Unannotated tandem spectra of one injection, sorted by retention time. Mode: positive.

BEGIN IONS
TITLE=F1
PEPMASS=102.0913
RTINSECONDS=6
60.043 999
60.079 264
END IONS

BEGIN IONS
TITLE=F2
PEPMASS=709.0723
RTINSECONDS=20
177.032 191
283.032 169
285.029 104
336.033 999
338.030 835
389.033 75
391.030 82
442.033 164
444.030 260
497.030 140
END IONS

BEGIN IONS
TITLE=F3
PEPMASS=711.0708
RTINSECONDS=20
177.043 143
285.047 160
336.054 504
338.052 999
340.048 328
391.054 143
444.058 367
446.055 258
497.061 188
499.058 186
END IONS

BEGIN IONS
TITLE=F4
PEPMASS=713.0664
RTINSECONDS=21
179.040 161
285.047 200
336.053 312
338.051 999
340.048 782
444.057 255
446.054 481
448.051 172
499.057 251
713.066 196
END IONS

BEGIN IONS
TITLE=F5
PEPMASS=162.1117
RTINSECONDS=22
58.065 39
60.047 198
102.091 413
120.965 991
162.111 999
END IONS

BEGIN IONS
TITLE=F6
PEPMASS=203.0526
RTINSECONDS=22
104.993 80
120.966 999
136.938 22
162.115 32
203.053 339
END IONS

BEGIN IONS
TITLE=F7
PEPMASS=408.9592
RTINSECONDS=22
112.896 372
114.893 312
136.940 235
202.969 491
212.869 217
268.831 474
268.999 249
284.973 999
310.846 581
366.975 231
END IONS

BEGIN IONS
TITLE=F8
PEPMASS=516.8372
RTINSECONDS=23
136.939 894
138.938 170
218.942 768
234.919 289
284.971 181
300.945 999
316.918 931
382.950 204
480.927 842
516.835 338
END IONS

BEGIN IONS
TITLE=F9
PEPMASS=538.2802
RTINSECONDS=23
112.895 317
136.941 576
218.943 505
234.915 418
276.902 305
292.872 396
300.945 595
316.921 999
318.916 412
480.926 703
END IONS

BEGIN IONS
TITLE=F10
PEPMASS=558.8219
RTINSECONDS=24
136.940 805
234.916 435
276.901 768
292.876 999
294.873 570
296.870 841
440.904 571
456.882 484
460.880 634
538.883 914
END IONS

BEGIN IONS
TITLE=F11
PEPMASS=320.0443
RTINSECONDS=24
136.940 310
137.942 92
138.938 430
139.941 202
210.871 214
234.915 94
236.913 89
237.920 142
308.851 214
320.044 999
END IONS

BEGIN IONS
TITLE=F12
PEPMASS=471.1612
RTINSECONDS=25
136.939 34
278.950 35
294.870 129
316.921 33
373.098 55
376.916 29
376.930 29
447.252 675
458.888 47
471.161 999
END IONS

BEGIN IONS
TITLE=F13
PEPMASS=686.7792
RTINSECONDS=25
234.916 252
292.874 999
316.918 350
332.894 324
472.855 432
488.830 278
490.829 351
570.834 322
588.807 405
668.816 304
END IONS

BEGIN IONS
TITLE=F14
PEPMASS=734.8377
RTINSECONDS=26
292.875 522
316.918 153
332.895 183
456.882 154
472.857 200
554.859 167
570.831 249
588.806 154
686.774 148
687.268 999
END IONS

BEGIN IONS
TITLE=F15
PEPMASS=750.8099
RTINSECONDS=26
292.875 999
316.918 321
456.882 338
472.852 299
538.888 286
554.854 486
570.835 581
652.835 330
687.259 867
734.833 527
END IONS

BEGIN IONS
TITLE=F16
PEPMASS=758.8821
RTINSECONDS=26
218.943 523
292.876 590
300.945 578
316.921 999
480.929 677
496.900 505
562.929 380
578.905 841
750.818 469
758.887 862
END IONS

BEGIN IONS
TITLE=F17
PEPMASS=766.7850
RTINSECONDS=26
136.938 330
218.943 408
292.875 346
300.945 713
316.919 999
480.927 640
496.903 648
562.929 451
578.903 470
758.881 809
END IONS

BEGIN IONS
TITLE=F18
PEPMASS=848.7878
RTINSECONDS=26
292.875 724
308.849 486
316.918 895
472.853 522
480.923 516
570.833 999
652.833 557
668.809 608
750.816 631
848.796 787
END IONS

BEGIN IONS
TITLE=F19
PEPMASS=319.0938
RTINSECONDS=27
136.940 318
138.938 320
218.943 242
220.942 95
234.916 105
236.916 65
274.910 54
316.919 140
317.090 64
319.093 999
END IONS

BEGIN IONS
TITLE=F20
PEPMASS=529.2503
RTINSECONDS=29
218.946 75
316.922 57
398.918 51
425.134 194
467.191 35
469.159 101
469.232 999
485.208 221
496.901 96
497.171 46
END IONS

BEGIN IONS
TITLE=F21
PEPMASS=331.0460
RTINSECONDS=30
142.018 154
225.054 307
243.063 298
261.074 165
269.050 168
277.083 999
277.109 314
287.053 250
305.065 270
331.047 990
END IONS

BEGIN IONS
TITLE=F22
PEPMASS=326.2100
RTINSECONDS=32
123.116 97
266.153 171
266.188 114
266.214 29
295.226 90
309.230 31
309.242 62
312.125 124
312.256 31
326.210 999
END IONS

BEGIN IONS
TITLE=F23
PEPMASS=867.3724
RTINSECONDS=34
453.168 999
454.059 86
454.246 57
454.382 59
454.412 53
454.557 157
454.724 91
454.882 61
455.059 47
867.371 215
END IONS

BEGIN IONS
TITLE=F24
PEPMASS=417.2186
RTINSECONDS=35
91.054 24
115.055 25
117.071 76
118.074 33
119.085 999
120.088 659
121.092 171
135.080 95
136.082 62
417.215 675
END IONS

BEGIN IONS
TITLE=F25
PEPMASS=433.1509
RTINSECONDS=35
107.086 36
119.086 568
120.089 333
129.055 26
135.081 237
136.084 130
281.138 63
282.142 91
415.211 44
416.215 999
END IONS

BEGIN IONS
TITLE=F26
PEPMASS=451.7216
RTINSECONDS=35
119.085 129
120.089 97
135.080 175
136.084 112
147.064 22
281.137 43
282.142 60
416.213 999
433.244 75
END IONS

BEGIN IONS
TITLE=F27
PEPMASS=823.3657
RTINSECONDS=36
409.162 121
415.210 23
431.254 23
437.192 665
453.166 999
502.318 57
551.138 25
551.318 86
823.362 117
END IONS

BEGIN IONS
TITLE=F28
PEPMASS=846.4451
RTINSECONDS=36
119.086 130
135.081 45
281.138 97
295.117 23
397.200 23
415.210 999
432.237 430
846.439 247
END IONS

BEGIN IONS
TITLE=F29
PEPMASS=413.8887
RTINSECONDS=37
119.087 110
171.131 66
199.114 36
209.099 146
263.096 41
334.282 138
344.263 94
397.198 999
END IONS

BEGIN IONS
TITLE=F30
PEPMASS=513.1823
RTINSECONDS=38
119.086 52
135.080 66
136.084 39
283.143 51
415.211 41
416.214 46
417.217 999
434.242 106
453.164 59
513.179 240
END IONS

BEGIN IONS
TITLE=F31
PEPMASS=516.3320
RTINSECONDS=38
101.109 37
102.128 777
415.215 75
417.219 199
454.244 51
472.166 37
513.180 143
514.182 129
514.316 368
516.331 999
END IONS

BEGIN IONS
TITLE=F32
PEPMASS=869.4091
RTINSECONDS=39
453.167 489
454.171 698
455.168 999
END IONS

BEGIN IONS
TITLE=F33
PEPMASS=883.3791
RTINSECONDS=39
453.166 645
454.170 668
455.168 999
469.161 39
869.373 45
883.373 25
END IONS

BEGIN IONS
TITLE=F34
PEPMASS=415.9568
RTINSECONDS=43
91.055 21
107.086 24
119.086 999
120.089 490
133.064 28
135.080 121
136.084 59
281.138 22
282.142 28
END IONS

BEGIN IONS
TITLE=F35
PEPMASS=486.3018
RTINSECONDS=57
88.112 387
173.132 49
403.359 53
441.206 63
442.256 61
469.265 42
484.206 100
484.273 115
484.307 668
486.301 999
END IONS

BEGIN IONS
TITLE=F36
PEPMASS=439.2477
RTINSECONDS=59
119.085 142
133.064 21
261.114 65
437.194 999
439.247 87
END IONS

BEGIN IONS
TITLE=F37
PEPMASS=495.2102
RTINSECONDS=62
124.999 15
184.072 205
185.075 71
435.159 38
457.166 32
457.261 95
457.297 16
457.324 21
477.319 11
495.215 999
END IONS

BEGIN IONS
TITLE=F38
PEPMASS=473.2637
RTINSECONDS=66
59.061 277
184.072 243
450.301 101
468.309 999
473.266 671
END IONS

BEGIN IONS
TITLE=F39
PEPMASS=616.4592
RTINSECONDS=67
184.073 160
498.152 57
500.312 72
518.325 999
557.164 389
599.440 32
616.462 181
END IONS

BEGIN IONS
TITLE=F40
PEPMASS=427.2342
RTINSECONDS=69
133.066 71
135.079 103
207.101 155
208.106 165
263.127 147
264.133 130
391.182 73
398.204 999
398.325 671
427.237 164
END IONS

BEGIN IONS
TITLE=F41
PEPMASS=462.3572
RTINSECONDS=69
119.085 127
120.088 59
135.077 106
281.139 133
415.210 548
417.224 112
419.184 98
445.334 89
456.292 133
460.268 999
END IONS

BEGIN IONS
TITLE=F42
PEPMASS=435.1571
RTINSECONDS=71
121.026 30
149.023 999
167.035 31
205.083 63
209.082 41
219.061 39
279.092 106
279.157 115
435.154 209
END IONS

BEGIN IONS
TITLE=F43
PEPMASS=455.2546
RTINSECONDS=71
59.063 407
133.064 102
199.115 92
263.130 404
397.204 999
435.157 440
442.252 138
442.276 138
442.365 215
455.254 245
END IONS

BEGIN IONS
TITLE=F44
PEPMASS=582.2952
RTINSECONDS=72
146.982 26
162.955 24
361.275 36
383.255 44
507.247 415
523.220 192
544.341 25
558.296 87
566.320 754
582.295 999
END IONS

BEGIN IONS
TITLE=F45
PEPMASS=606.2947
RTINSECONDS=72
104.107 38
487.223 35
507.247 50
523.222 79
531.249 628
547.225 265
566.320 83
582.297 199
590.321 999
606.296 967
END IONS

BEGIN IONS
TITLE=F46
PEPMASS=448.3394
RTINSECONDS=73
85.028 69
135.116 16
413.294 111
448.343 999
END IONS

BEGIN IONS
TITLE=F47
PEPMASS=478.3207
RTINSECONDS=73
263.244 11
306.282 10
337.207 10
337.274 440
434.253 17
448.342 125
478.322 999
END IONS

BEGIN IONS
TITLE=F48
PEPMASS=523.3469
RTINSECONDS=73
146.983 35
184.072 284
185.076 177
186.077 239
187.080 49
311.255 68
457.234 643
478.320 312
516.306 987
523.349 999
END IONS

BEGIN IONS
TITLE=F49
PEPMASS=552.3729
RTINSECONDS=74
125.000 34
184.073 640
185.076 135
494.321 84
527.334 133
545.343 999
END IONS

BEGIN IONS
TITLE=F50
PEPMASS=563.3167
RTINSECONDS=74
104.106 34
184.073 187
185.078 39
494.328 261
526.328 37
527.330 165
544.342 41
545.343 999
552.355 37
552.383 56
END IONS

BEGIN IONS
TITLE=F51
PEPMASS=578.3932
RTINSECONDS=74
184.073 388
494.324 39
502.328 52
520.339 999
527.329 27
545.342 157
578.392 85
END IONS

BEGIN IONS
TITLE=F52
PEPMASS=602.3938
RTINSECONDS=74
184.073 297
520.340 369
526.331 45
544.340 999
545.342 29
578.394 39
602.393 86
END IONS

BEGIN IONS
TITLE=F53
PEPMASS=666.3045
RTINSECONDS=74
184.073 264
520.340 133
526.333 80
542.611 24
544.341 999
545.344 23
602.327 96
602.391 66
606.290 50
666.311 111
END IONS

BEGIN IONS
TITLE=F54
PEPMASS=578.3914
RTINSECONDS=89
184.073 233
459.247 49
502.330 93
518.321 156
520.340 999
578.389 90
END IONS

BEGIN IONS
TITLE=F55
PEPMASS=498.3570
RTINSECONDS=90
86.097 23
104.107 30
124.999 64
127.003 21
184.073 999
185.076 486
186.077 341
313.275 20
480.336 128
496.767 24
END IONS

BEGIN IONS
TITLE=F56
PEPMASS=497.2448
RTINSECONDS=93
86.097 36
104.108 157
105.111 40
125.000 58
184.073 999
185.076 283
314.278 39
400.343 42
479.333 312
END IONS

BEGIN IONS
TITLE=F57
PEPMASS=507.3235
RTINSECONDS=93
124.999 75
184.073 871
185.076 259
313.273 33
314.276 74
459.249 65
479.331 206
496.338 153
497.342 999
507.327 73
END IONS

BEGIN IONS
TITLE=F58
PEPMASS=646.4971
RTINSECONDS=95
133.085 51
409.272 33
459.278 44
460.285 91
461.282 113
509.266 39
533.265 548
568.341 70
592.337 877
646.501 999
END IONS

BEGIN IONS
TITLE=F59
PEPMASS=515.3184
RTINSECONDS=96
104.107 48
124.999 133
184.073 999
313.272 114
419.254 38
478.329 195
496.339 148
END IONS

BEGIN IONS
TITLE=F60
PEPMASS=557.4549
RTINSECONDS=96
89.060 109
133.085 281
177.112 187
327.203 73
371.228 999
372.230 654
498.347 90
515.311 76
539.417 109
540.417 125
END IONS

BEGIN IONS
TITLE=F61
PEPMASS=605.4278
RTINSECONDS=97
133.087 20
177.113 28
371.227 20
415.255 232
459.251 42
518.323 30
547.359 30
583.440 26
600.468 742
605.424 999
END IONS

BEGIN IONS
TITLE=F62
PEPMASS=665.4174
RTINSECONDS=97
600.461 52
605.420 138
621.397 999
665.421 819
END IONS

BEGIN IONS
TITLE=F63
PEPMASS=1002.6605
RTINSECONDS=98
184.073 33
478.329 54
496.340 494
518.321 46
599.438 20
991.672 999
992.675 84
1002.661 57
END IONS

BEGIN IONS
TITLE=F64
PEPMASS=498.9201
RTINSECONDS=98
104.107 196
105.111 89
125.000 115
184.073 999
185.076 509
186.077 476
187.081 62
480.335 284
481.337 260
496.340 53
END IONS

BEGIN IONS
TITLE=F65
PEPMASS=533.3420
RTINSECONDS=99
184.073 23
185.077 13
186.078 14
187.081 5
480.338 14
481.339 15
498.347 106
499.348 119
531.646 8
533.346 999
END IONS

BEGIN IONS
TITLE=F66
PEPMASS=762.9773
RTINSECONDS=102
104.107 25
177.113 34
327.201 397
478.329 33
495.389 107
496.334 31
512.415 999
END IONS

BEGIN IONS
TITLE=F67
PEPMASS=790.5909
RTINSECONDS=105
125.000 11
133.086 31
177.112 21
184.073 127
339.290 11
504.345 35
522.357 84
591.359 121
773.562 11
790.590 999
END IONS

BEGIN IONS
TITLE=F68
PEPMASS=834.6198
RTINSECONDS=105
133.085 30
177.111 19
221.138 8
547.334 5
591.357 36
635.384 120
790.589 266
817.592 11
834.616 999
END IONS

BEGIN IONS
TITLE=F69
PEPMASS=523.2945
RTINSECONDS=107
86.097 33
104.108 183
105.111 45
125.000 54
184.074 999
185.076 249
340.293 44
505.349 428
520.338 32
521.688 40
END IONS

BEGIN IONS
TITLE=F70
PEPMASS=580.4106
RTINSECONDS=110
184.072 142
504.343 55
522.354 999
572.368 198
580.407 78
END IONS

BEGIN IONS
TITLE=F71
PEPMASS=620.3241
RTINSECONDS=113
104.107 26
184.072 80
339.219 30
445.199 32
475.212 47
501.235 197
504.278 86
560.309 892
620.322 999
END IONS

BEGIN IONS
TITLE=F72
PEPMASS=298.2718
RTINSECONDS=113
59.056 62
84.081 25
210.269 78
281.189 45
281.266 181
298.271 999
END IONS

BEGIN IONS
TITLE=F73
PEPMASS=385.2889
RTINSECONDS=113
152.062 14
298.268 20
299.190 15
325.211 314
341.102 49
341.185 82
341.266 585
344.190 21
368.185 17
385.292 999
END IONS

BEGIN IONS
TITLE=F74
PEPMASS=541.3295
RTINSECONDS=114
104.107 75
165.029 93
183.040 109
184.072 151
219.172 86
229.002 336
379.105 72
435.170 999
491.236 76
523.354 70
END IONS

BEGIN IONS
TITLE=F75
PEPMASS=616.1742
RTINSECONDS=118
133.086 42
177.112 23
415.253 41
416.258 104
417.260 107
498.151 22
557.163 162
575.414 408
599.466 28
616.177 999
END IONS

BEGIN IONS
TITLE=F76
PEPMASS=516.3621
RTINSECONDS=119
124.999 76
184.073 999
327.289 120
433.270 45
457.289 155
492.344 282
510.354 795
516.362 390
END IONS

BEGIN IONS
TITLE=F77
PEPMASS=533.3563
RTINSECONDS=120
104.107 80
105.110 20
146.980 73
327.288 99
328.293 74
430.243 21
473.263 881
474.267 999
END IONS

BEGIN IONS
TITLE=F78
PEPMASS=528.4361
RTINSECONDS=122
133.086 62
184.072 116
185.076 54
327.200 57
328.204 136
329.206 183
494.349 101
511.413 55
512.360 999
528.436 784
END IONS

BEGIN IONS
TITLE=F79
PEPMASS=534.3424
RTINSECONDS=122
104.106 22
329.295 22
377.092 36
433.153 274
474.267 51
475.269 260
489.218 21
531.275 22
531.385 999
534.342 755
END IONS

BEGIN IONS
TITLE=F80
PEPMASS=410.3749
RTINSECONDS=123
57.074 61
59.062 797
149.025 22
152.081 45
177.097 36
196.109 25
239.147 42
369.212 104
393.329 18
410.373 999
END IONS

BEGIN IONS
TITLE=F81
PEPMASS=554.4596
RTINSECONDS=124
184.073 288
185.077 75
328.293 31
493.350 136
496.339 51
509.187 34
511.197 32
511.359 999
513.212 20
554.461 156
END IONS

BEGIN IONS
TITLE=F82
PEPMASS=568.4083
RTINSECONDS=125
104.107 21
184.073 157
492.344 58
496.340 28
509.186 27
510.355 999
511.362 89
554.259 347
554.463 93
568.408 106
END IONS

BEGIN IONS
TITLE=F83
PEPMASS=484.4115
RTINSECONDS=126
89.061 62
133.085 126
134.089 63
177.112 76
283.177 139
284.179 277
285.181 363
353.188 225
467.388 217
484.412 999
END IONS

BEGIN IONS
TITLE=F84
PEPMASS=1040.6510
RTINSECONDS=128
492.343 24
510.357 999
553.257 43
589.327 217
END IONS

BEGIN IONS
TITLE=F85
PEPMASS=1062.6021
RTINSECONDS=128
492.342 38
510.356 999
532.338 286
553.257 78
1040.622 136
1062.607 93
END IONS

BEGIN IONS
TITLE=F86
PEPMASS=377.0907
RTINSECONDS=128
147.018 217
165.030 137
195.123 190
222.911 71
227.188 107
274.978 108
292.982 314
321.025 515
334.996 87
377.089 999
END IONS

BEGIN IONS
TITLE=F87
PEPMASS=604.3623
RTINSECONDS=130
184.073 215
492.343 115
510.353 999
604.363 117
END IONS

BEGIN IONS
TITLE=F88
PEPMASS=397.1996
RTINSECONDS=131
119.084 143
133.084 49
151.098 85
177.111 59
195.122 999
314.206 49
374.299 57
377.326 697
394.353 421
397.201 146
END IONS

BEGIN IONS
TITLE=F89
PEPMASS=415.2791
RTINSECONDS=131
119.085 125
195.121 201
295.193 167
313.204 584
331.214 836
332.218 146
373.227 214
377.328 422
394.350 260
415.281 999
END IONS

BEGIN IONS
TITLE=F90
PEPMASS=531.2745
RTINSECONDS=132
119.086 636
133.065 131
184.074 622
263.129 53
307.117 43
397.202 70
411.180 61
506.361 38
524.370 286
531.274 999
END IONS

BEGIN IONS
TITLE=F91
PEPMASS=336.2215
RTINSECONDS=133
295.197 120
313.208 334
313.226 55
331.214 999
END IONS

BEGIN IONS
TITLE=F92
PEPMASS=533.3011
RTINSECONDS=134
119.085 116
120.088 47
184.073 51
399.309 218
422.382 39
455.133 387
474.265 94
509.564 31
511.197 999
511.360 260
END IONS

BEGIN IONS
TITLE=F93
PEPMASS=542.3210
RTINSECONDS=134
399.303 79
455.136 262
474.268 322
483.247 121
511.198 999
511.363 232
533.286 406
533.339 521
533.382 114
542.321 424
END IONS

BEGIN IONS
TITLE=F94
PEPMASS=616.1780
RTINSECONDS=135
341.306 87
487.278 169
546.354 231
557.160 66
569.230 999
569.416 46
616.175 439
END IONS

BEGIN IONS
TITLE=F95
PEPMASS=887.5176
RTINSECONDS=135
177.112 27
399.308 287
459.278 260
489.356 44
569.228 23
613.350 41
616.178 28
655.498 24
672.420 86
672.525 999
END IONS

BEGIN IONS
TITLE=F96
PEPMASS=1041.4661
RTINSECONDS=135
399.308 851
459.277 211
489.356 58
553.255 274
613.349 78
672.415 75
672.439 53
672.524 999
887.528 67
1041.473 156
END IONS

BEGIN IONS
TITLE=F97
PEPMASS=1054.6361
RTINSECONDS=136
184.072 113
399.308 62
524.372 999
546.352 26
553.255 109
672.527 93
1041.460 54
1041.682 42
1054.639 142
END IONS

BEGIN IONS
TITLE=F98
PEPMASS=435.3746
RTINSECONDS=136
59.064 54
133.084 31
151.097 999
229.007 30
333.298 343
350.328 428
351.947 50
END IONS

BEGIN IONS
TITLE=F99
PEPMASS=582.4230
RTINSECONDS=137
184.072 677
263.126 129
397.204 199
411.177 87
503.252 111
524.370 999
531.273 831
562.324 423
576.332 911
582.425 177
END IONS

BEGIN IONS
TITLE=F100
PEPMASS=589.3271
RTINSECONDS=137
59.062 249
184.072 157
506.355 29
524.371 303
531.274 147
562.324 50
576.330 170
582.426 59
587.470 24
589.327 999
END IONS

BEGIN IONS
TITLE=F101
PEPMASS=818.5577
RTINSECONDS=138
415.250 54
562.328 69
573.419 178
591.427 58
617.181 261
628.496 359
651.431 100
677.481 750
693.455 936
818.559 999
END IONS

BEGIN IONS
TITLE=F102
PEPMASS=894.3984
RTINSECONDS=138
562.324 65
573.428 51
594.169 55
617.175 89
628.497 96
656.169 507
677.482 217
693.461 452
818.558 999
894.408 711
END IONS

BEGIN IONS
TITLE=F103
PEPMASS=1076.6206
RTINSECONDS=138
487.284 61
546.353 999
594.169 83
628.503 64
656.167 587
677.479 123
693.457 175
818.555 306
894.398 517
1076.615 324
END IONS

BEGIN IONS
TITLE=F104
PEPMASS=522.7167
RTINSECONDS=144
86.099 39
104.107 122
124.999 57
184.073 999
258.110 26
339.292 27
481.243 24
504.346 96
END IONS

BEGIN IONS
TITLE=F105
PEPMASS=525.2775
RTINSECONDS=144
86.098 40
104.108 220
105.111 63
125.000 68
184.074 999
185.077 319
342.309 62
448.290 30
507.366 613
523.698 60
END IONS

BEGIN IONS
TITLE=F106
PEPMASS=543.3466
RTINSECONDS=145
104.107 173
327.201 292
341.305 66
477.228 59
503.247 41
506.292 75
506.360 288
523.420 82
540.447 999
543.347 241
END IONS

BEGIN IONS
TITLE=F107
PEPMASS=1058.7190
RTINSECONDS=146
487.280 30
524.371 270
525.376 40
543.346 195
543.846 42
546.350 174
622.338 47
1047.736 999
1048.739 295
1058.724 374
END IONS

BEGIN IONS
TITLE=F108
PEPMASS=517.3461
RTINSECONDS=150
133.086 10
177.112 12
184.073 11
239.148 8
283.175 163
479.395 54
496.342 39
496.422 288
515.701 9
517.350 999
END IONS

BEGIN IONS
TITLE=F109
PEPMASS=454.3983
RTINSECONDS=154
89.060 45
133.086 128
177.111 79
239.149 999
240.152 208
241.153 144
435.370 520
437.377 191
452.395 939
454.395 689
END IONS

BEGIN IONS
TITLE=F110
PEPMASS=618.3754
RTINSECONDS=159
88.113 167
119.087 39
397.199 114
411.178 88
531.275 999
576.332 211
576.347 88
576.380 42
589.332 356
618.382 276
END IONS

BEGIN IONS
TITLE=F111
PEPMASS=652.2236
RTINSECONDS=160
184.075 114
397.207 138
411.178 168
531.277 999
576.337 252
589.334 551
618.187 183
618.335 117
618.378 410
635.286 188
END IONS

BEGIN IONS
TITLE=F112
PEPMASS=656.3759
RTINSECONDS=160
526.185 27
527.188 56
582.248 88
583.251 307
637.306 45
638.310 40
639.313 999
END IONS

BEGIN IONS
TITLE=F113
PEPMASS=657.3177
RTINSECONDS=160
526.184 86
527.187 179
581.244 99
582.246 197
583.250 677
584.252 265
637.308 218
638.310 171
639.313 613
640.316 999
END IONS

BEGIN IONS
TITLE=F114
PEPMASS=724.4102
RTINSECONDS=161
88.077 11
88.113 264
581.240 18
637.309 39
638.314 8
659.289 66
675.261 64
695.358 401
724.411 999
END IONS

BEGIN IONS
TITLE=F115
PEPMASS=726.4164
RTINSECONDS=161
88.113 41
659.287 24
675.269 23
695.361 147
724.410 999
726.416 242
END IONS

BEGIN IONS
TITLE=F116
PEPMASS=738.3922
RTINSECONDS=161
102.091 64
102.128 477
525.179 34
581.246 214
637.304 429
638.309 37
659.288 89
695.357 162
724.409 999
726.416 398
END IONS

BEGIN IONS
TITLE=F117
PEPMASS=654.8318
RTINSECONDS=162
337.025 66
393.088 66
469.119 35
525.182 195
526.186 82
581.244 680
582.248 362
637.306 878
638.310 999
END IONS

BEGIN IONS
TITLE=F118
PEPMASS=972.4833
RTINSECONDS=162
525.182 33
581.245 166
582.248 49
637.306 999
638.313 188
654.333 263
655.336 48
972.486 102
END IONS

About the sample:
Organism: Mus musculus
Preparation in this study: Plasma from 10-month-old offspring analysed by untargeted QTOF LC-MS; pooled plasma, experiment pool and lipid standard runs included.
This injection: time: 10 months; material: plasma; treatment: maternal Western diet plus BPA
Study: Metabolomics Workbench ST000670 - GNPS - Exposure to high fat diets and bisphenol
